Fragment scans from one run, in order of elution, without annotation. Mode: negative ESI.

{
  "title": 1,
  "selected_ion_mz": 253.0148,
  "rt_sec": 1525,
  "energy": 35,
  "ms2": [[207.0540, 999], [209.1307, 46]]
}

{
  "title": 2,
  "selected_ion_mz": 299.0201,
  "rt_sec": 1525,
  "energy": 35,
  "ms2": [[253.0191, 999], [207.0090, 211], [283.0695, 183], [281.0259, 98], [254.9595, 36]]
}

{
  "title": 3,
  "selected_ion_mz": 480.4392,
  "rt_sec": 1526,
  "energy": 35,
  "ms2": [[434.7945, 999], [456.8869, 772], [412.7570, 496], [471.7440, 443], [431.9713, 236], [443.8700, 236], [461.9680, 225], [294.2295, 146], [471.1367, 134], [433.7701, 133]]
}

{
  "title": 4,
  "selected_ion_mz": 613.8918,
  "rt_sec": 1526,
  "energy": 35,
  "ms2": [[595.7358, 999], [585.9725, 247], [605.0284, 134]]
}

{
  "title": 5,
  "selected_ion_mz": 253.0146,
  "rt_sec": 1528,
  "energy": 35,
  "ms2": [[207.0868, 999]]
}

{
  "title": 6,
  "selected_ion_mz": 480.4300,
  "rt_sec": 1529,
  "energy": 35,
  "ms2": [[461.9642, 999], [471.5755, 797], [444.0356, 581], [433.9632, 545], [457.4114, 367], [405.7846, 331], [440.8819, 296], [412.2301, 192], [400.8319, 159], [452.7897, 141]]
}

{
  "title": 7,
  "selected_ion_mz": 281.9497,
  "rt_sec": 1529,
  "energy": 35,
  "ms2": [[236.0328, 999], [237.9932, 80], [263.7640, 39], [267.0195, 32]]
}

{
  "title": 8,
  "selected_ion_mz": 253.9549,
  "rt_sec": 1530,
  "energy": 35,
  "ms2": [[207.1139, 999], [207.9897, 739], [235.9698, 435], [210.1387, 154], [192.1901, 73], [239.1389, 63], [209.2117, 51], [134.0144, 42]]
}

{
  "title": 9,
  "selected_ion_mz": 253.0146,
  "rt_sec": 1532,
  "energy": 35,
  "ms2": [[207.0968, 999]]
}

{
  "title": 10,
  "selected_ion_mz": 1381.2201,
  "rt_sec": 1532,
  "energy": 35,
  "ms2": [[1324.1317, 999]]
}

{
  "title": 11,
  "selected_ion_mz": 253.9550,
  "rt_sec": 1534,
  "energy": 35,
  "ms2": [[208.0504, 999], [207.0546, 542], [235.9482, 441], [210.1228, 95]]
}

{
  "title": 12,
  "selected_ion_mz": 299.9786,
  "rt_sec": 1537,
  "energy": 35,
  "ms2": [[254.0320, 999], [253.0339, 574], [281.2209, 477], [207.1415, 352], [282.0608, 247], [283.2112, 173], [208.0928, 149], [231.9277, 127], [284.2652, 118], [255.8577, 88]]
}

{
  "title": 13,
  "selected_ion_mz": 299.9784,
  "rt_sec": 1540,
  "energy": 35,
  "ms2": [[254.0583, 999], [253.0339, 552], [281.9628, 235], [256.0215, 164], [281.1105, 147], [283.1395, 86], [207.0096, 81], [283.8934, 56], [267.3321, 47], [208.2238, 41]]
}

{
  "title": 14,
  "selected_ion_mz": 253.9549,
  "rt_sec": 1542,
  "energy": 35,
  "ms2": [[208.0902, 999], [206.9970, 547], [235.9568, 462], [209.2437, 127], [210.0274, 73], [239.0147, 57]]
}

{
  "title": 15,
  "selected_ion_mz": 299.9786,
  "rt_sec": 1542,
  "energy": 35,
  "ms2": [[254.0569, 999], [281.3406, 682], [283.0951, 622], [253.0174, 579], [282.1178, 508], [256.0444, 372], [208.0536, 358], [284.1367, 214], [206.9031, 167], [232.0687, 119]]
}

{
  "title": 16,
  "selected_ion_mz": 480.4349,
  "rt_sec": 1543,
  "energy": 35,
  "ms2": [[433.9153, 999], [378.9624, 795], [461.9792, 329], [474.2200, 277], [412.3598, 261], [334.8097, 201], [467.3312, 121]]
}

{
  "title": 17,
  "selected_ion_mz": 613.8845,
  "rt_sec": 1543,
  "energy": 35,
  "ms2": [[605.3481, 999], [567.5911, 491], [523.7179, 277], [585.5890, 250], [561.2457, 248], [590.8474, 238], [325.1329, 171], [595.4711, 153], [552.9101, 125], [566.6874, 115]]
}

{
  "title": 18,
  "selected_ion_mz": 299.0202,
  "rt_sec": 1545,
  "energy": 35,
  "ms2": [[252.9932, 999], [283.0289, 154], [206.9994, 153], [281.0317, 85]]
}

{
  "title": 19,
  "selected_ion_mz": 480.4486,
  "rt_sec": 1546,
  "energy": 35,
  "ms2": [[471.2582, 999], [412.4954, 900], [461.9049, 636], [435.7149, 434], [433.9747, 413], [405.7396, 350], [281.2211, 282], [436.7362, 250], [389.6912, 229], [449.8584, 220]]
}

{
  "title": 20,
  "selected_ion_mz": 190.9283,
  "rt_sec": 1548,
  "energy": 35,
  "ms2": [[146.9435, 999]]
}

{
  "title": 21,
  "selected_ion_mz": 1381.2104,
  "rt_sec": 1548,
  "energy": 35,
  "ms2": [[1018.7549, 999]]
}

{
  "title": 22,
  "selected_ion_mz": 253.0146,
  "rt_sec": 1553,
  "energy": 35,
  "ms2": [[207.0962, 999], [209.0990, 44]]
}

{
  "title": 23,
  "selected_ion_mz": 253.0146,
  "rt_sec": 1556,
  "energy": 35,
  "ms2": [[207.0870, 999]]
}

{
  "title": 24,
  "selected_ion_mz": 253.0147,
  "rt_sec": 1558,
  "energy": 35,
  "ms2": [[206.9884, 999]]
}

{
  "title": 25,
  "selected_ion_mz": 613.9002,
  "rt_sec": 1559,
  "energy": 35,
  "ms2": [[567.4485, 999], [590.6185, 813], [595.4925, 751], [570.3333, 639], [585.6326, 428], [592.4673, 331], [513.7980, 243], [581.6147, 207], [569.1194, 188]]
}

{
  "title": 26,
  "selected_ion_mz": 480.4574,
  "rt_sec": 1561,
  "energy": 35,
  "ms2": [[461.7803, 999], [412.9414, 918], [463.1698, 910], [412.0384, 828], [441.4813, 615], [392.8578, 511], [457.4724, 376], [376.1027, 346], [309.3441, 308], [384.8874, 307]]
}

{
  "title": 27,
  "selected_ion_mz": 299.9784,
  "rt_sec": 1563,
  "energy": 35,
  "ms2": [[254.0164, 999], [283.1851, 747], [207.0649, 498], [282.1197, 396], [253.0948, 361], [284.1053, 198], [255.2243, 99], [237.0276, 62], [207.9653, 58], [256.2014, 47]]
}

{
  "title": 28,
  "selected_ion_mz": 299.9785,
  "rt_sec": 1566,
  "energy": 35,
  "ms2": [[254.1125, 999], [253.0800, 290], [283.1186, 220], [284.0762, 185], [206.9034, 133], [256.2994, 115], [282.2916, 82], [208.0901, 81], [218.0542, 46], [270.2870, 46]]
}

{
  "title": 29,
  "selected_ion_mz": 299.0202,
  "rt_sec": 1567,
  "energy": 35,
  "ms2": [[253.0053, 999], [283.0915, 201], [281.1132, 141], [207.0757, 116], [205.0374, 35]]
}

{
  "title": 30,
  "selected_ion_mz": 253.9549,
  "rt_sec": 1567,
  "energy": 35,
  "ms2": [[208.1377, 999], [235.9651, 841], [207.2183, 787], [209.9574, 81], [238.8218, 66], [208.9971, 66]]
}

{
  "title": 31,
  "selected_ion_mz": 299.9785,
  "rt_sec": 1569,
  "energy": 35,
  "ms2": [[254.0818, 999], [281.2321, 193], [282.0854, 192], [283.0966, 158], [253.0077, 141], [207.0569, 140], [208.0668, 74], [226.2213, 46], [284.1312, 44], [231.8683, 33]]
}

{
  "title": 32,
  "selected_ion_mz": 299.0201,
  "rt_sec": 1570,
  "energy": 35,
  "ms2": [[253.0440, 999], [207.1021, 153], [283.1763, 142], [280.9984, 90]]
}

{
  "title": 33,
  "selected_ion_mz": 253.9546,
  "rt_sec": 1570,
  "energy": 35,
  "ms2": [[208.0080, 999], [207.0111, 857], [236.0403, 461], [209.9470, 97], [209.0668, 44], [151.1358, 34], [180.9885, 33]]
}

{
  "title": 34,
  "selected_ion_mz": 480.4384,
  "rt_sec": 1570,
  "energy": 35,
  "ms2": [[433.8032, 999], [457.4329, 918], [435.8590, 897], [405.7628, 484], [470.8809, 463], [406.8842, 260], [462.1870, 225]]
}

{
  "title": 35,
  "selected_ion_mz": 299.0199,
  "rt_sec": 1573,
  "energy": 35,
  "ms2": [[252.9840, 999], [283.0691, 229], [207.0780, 89], [280.9565, 66]]
}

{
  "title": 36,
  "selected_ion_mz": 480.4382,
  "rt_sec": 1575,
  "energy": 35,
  "ms2": [[458.0611, 999], [405.9987, 559], [444.1153, 476], [427.0564, 409], [457.2185, 330], [436.8781, 282], [462.1111, 226], [471.3749, 211], [434.2818, 211], [401.1203, 196]]
}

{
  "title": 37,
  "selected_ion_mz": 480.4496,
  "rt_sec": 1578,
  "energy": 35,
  "ms2": [[433.8160, 999], [463.2368, 644], [461.7651, 641], [456.7076, 419], [450.9083, 202], [263.2868, 141], [406.8864, 138], [435.8477, 132], [388.1700, 131], [447.3914, 121]]
}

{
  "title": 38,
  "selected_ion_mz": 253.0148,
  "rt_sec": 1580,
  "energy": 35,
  "ms2": [[207.0330, 999]]
}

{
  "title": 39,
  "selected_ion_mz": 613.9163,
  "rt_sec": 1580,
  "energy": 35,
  "ms2": [[591.7986, 999], [590.8624, 312]]
}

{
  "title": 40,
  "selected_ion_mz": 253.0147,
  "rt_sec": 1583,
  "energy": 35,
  "ms2": [[207.0672, 999], [209.0416, 58]]
}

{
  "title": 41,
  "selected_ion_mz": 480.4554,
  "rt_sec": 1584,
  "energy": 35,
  "ms2": [[435.4741, 999], [462.0034, 839], [462.9397, 612], [406.9507, 466], [457.7618, 435], [413.1909, 237], [457.0882, 138], [437.0169, 138], [464.8072, 138], [328.8158, 129]]
}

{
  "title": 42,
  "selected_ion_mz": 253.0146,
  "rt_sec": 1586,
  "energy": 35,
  "ms2": [[207.0445, 999], [208.9587, 48]]
}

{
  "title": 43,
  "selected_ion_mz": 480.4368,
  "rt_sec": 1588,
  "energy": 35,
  "ms2": [[309.1876, 999], [434.0866, 906], [444.1356, 434], [397.3885, 347], [411.9666, 295]]
}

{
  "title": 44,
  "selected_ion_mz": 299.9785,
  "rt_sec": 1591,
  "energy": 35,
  "ms2": [[254.0799, 999], [281.8433, 337], [253.0868, 283], [284.0945, 240], [282.9603, 220], [207.1146, 211], [208.0758, 130], [237.1240, 123], [214.1474, 46], [257.2478, 46]]
}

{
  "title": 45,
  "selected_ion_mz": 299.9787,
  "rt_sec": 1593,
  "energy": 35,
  "ms2": [[253.9785, 999], [284.0944, 801], [207.0303, 753], [252.9625, 534], [283.1146, 396], [281.3294, 327], [282.0406, 269], [231.8654, 213], [208.1841, 209], [285.9032, 63]]
}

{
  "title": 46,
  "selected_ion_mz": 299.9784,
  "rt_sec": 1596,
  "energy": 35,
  "ms2": [[254.0702, 999], [253.0363, 401], [208.0013, 359], [284.0485, 310], [283.1630, 304], [281.3025, 225], [282.0276, 190], [231.9149, 167], [207.1298, 122], [242.0537, 63]]
}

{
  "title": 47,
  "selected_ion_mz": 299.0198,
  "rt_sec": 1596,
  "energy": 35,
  "ms2": [[253.0586, 999], [282.9910, 178], [207.0740, 166], [281.1587, 94]]
}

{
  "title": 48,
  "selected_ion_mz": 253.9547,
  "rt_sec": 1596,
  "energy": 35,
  "ms2": [[208.1182, 999], [236.0290, 678], [207.0755, 650], [206.2398, 98], [193.1904, 52], [238.8463, 49]]
}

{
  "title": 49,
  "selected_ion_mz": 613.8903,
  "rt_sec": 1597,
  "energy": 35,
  "ms2": [[603.2418, 999], [525.0214, 637], [567.3990, 518], [604.4854, 497], [595.5996, 344], [569.0390, 232], [457.8325, 232], [523.6688, 203], [542.0250, 174], [552.2745, 160]]
}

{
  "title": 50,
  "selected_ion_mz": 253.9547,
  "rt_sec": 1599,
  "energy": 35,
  "ms2": [[208.0169, 999], [235.9653, 511], [207.0350, 488], [209.2063, 90], [239.0868, 52], [210.0118, 48], [191.9735, 38]]
}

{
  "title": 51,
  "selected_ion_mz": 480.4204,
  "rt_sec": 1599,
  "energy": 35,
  "ms2": [[456.8956, 999], [461.7844, 788], [388.1575, 379], [453.2270, 338], [406.8048, 318], [436.0444, 249], [436.9134, 204], [387.1026, 184], [392.8056, 181], [471.8336, 165]]
}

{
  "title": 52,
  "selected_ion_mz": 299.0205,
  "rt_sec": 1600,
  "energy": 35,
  "ms2": [[253.0809, 999], [283.1815, 161], [206.9412, 139], [281.0995, 123]]
}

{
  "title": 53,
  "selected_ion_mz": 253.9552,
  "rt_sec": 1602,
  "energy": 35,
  "ms2": [[208.0578, 999], [206.9911, 590], [235.9834, 370], [226.1091, 69], [209.1940, 65]]
}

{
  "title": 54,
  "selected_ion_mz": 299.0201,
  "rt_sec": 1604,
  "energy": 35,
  "ms2": [[253.0787, 999], [207.0267, 166], [283.0631, 123], [281.1268, 98]]
}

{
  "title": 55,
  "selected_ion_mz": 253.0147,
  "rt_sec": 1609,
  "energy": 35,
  "ms2": [[206.9800, 999]]
}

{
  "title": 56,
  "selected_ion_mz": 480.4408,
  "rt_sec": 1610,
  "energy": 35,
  "ms2": [[391.9237, 999], [418.2249, 994], [470.8189, 587], [412.8983, 489], [434.0425, 480], [461.9350, 380], [408.8729, 379], [435.1517, 366], [228.9866, 336], [457.2100, 212]]
}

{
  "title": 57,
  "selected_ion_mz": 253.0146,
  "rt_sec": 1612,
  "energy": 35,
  "ms2": [[206.9952, 999], [209.0648, 77]]
}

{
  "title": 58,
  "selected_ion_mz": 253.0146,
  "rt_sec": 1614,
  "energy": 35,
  "ms2": [[207.0896, 999], [209.0904, 62]]
}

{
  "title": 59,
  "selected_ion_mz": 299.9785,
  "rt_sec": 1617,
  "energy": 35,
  "ms2": [[253.9959, 999], [282.0488, 533], [283.1213, 304], [207.0748, 255], [253.0452, 179], [208.0612, 117], [284.1312, 97], [257.1896, 63], [212.1958, 63], [285.1402, 56]]
}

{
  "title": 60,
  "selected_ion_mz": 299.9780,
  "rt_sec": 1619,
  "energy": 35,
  "ms2": [[254.0219, 999], [253.0579, 664], [206.8930, 243], [208.0821, 230], [283.1070, 129], [212.0280, 103], [282.2307, 84], [284.0967, 84], [232.0610, 56], [185.1087, 38]]
}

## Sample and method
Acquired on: LTQ-FT (Thermo Fisher Scientific)
Run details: a blank or control run
Study: LC-MS analysis of parsley
